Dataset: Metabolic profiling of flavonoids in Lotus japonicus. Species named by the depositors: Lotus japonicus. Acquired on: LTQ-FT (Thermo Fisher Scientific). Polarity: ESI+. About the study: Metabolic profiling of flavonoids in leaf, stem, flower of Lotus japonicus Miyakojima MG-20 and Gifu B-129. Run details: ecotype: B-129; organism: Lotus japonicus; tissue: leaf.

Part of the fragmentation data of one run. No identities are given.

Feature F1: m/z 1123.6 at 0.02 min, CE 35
994.6/778
995.6/582
1065.6/10000
1066.6/6587
1067.7/2061
1095.6/395
1105.7/2356
1106.6/1686
1107.7/498

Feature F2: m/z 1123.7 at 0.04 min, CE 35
994.5/811
995.6/403
1037.7/385
1065.6/10000
1066.7/6035
1067.7/1923
1096.7/334
1105.6/2369
1106.7/1490
1107.9/414

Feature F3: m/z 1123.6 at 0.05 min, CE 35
994.6/692
995.7/418
1037.6/315
1065.7/10000
1066.6/6694
1067.7/2015
1095.6/428
1105.6/2754
1106.7/1667
1107.7/627

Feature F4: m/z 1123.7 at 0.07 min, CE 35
994.6/761
995.6/407
1038.6/361
1065.6/10000
1066.6/6411
1067.7/2178
1095.7/443
1105.6/2566
1106.7/1591
1107.8/518

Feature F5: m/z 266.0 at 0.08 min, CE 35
249.0/10000

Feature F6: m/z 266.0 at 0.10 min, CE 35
249.1/10000

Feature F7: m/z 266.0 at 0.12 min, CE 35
249.0/10000

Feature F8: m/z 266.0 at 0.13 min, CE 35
249.1/10000

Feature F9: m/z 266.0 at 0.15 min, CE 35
249.1/10000

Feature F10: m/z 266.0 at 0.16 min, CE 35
249.0/10000

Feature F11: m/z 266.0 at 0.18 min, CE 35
249.1/10000

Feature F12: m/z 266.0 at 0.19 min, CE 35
249.1/10000

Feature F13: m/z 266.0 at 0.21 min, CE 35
249.1/10000

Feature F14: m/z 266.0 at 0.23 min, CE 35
249.1/10000

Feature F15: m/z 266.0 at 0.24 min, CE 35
249.1/10000

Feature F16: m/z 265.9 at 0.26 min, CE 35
249.1/10000

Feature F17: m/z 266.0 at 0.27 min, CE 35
249.1/10000

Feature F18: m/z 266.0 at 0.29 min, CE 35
249.1/10000

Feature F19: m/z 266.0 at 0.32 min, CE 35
249.1/10000

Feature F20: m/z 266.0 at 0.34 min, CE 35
249.1/10000

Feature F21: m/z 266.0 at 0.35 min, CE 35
249.0/10000

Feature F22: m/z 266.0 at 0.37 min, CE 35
249.1/10000

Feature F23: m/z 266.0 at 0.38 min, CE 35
249.1/10000

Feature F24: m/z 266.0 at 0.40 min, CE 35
249.1/10000

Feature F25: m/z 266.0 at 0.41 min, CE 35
249.1/10000

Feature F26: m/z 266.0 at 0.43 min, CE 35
249.1/10000

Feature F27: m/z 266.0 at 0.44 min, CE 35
249.0/10000

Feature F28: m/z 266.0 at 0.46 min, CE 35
249.1/10000

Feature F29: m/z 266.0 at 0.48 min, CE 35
249.1/10000

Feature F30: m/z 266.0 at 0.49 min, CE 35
249.1/10000

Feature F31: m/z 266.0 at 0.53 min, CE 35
249.0/10000

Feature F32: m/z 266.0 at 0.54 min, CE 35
249.1/10000

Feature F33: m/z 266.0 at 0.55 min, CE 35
249.0/10000

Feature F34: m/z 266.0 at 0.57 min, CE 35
249.0/10000

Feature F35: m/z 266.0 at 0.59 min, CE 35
249.0/10000

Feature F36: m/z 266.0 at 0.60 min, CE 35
249.0/10000

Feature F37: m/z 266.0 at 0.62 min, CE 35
249.1/10000

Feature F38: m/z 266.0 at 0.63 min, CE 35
249.1/10000

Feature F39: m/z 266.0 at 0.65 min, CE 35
249.1/10000

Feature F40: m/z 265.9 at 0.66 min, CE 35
249.0/10000

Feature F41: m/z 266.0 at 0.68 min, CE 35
249.1/10000

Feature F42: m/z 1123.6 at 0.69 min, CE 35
994.6/776
995.6/404
1037.6/424
1038.6/368
1065.6/10000
1066.6/6431
1067.7/1871
1105.7/2383
1106.7/1719
1107.7/436

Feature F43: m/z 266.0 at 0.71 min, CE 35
249.0/10000

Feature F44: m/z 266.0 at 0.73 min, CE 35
249.0/10000

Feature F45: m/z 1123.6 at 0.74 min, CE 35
863.4/340
994.6/529
995.7/355
1037.7/405
1065.6/10000
1066.6/6353
1067.6/1899
1105.7/2281
1106.7/1555
1107.7/486

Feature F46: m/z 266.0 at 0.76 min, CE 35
249.0/10000

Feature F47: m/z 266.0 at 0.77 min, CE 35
249.0/10000

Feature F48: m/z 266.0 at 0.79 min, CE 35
249.0/10000

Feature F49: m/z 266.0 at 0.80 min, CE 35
249.1/10000

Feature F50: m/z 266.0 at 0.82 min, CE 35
249.1/10000

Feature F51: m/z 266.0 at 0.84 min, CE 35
249.1/10000

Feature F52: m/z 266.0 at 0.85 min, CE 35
249.1/10000

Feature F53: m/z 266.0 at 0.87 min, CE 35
249.1/10000

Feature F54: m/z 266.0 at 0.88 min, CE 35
249.2/10000

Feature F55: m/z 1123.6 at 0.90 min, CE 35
863.4/363
994.5/677
995.6/490
1065.6/10000
1066.6/6221
1067.6/1727
1095.6/378
1105.6/2217
1106.6/1761
1107.7/411

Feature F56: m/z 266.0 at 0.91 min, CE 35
249.0/10000

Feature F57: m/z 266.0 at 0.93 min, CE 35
249.1/10000

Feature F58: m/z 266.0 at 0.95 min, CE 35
249.1/10000

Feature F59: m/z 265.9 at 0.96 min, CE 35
249.0/10000

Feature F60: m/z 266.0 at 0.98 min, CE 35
249.1/10000

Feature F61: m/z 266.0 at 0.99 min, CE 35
249.1/10000

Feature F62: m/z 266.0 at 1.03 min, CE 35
249.2/10000

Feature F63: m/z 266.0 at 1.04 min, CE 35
249.0/10000

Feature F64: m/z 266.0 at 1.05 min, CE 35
249.1/10000

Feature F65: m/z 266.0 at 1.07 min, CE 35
249.1/10000

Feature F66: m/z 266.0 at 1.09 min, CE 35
249.1/10000

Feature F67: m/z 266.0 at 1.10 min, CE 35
249.0/10000

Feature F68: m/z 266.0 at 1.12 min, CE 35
249.0/10000

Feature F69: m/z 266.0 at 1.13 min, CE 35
249.1/10000

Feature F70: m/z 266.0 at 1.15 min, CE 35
249.1/10000

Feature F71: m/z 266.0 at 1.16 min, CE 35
249.1/10000

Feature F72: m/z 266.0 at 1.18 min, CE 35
249.1/10000

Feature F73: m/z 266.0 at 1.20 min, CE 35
249.0/10000

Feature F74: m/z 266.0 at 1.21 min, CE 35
249.1/10000

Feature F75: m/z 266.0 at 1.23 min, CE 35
249.1/10000

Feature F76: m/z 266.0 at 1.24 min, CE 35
249.1/10000

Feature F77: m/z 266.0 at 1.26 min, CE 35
249.1/10000

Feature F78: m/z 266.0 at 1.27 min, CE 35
249.2/10000

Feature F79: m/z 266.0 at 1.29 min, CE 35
249.0/10000

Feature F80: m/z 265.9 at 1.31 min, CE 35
249.0/10000

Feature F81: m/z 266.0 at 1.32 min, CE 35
249.1/10000

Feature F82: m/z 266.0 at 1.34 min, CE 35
249.1/10000

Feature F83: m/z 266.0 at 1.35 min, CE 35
249.1/10000

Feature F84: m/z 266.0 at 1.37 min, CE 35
249.1/10000

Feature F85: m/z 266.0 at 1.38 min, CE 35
249.1/10000

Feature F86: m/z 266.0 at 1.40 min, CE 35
249.1/10000

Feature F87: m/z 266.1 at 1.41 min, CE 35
249.0/10000

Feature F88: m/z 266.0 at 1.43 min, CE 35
249.0/10000

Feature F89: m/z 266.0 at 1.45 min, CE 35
249.1/10000

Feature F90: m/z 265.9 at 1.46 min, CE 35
249.1/10000

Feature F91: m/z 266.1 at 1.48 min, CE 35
249.1/10000

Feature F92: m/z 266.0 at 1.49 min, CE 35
249.0/10000

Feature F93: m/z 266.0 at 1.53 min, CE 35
249.0/10000

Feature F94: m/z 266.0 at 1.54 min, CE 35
249.0/10000

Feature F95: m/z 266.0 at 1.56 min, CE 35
249.2/10000

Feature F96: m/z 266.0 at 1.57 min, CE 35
249.1/10000

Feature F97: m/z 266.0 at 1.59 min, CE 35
249.1/10000

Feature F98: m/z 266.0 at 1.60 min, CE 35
249.0/10000

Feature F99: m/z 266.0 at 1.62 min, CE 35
249.1/10000

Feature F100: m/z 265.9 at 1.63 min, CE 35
249.1/10000
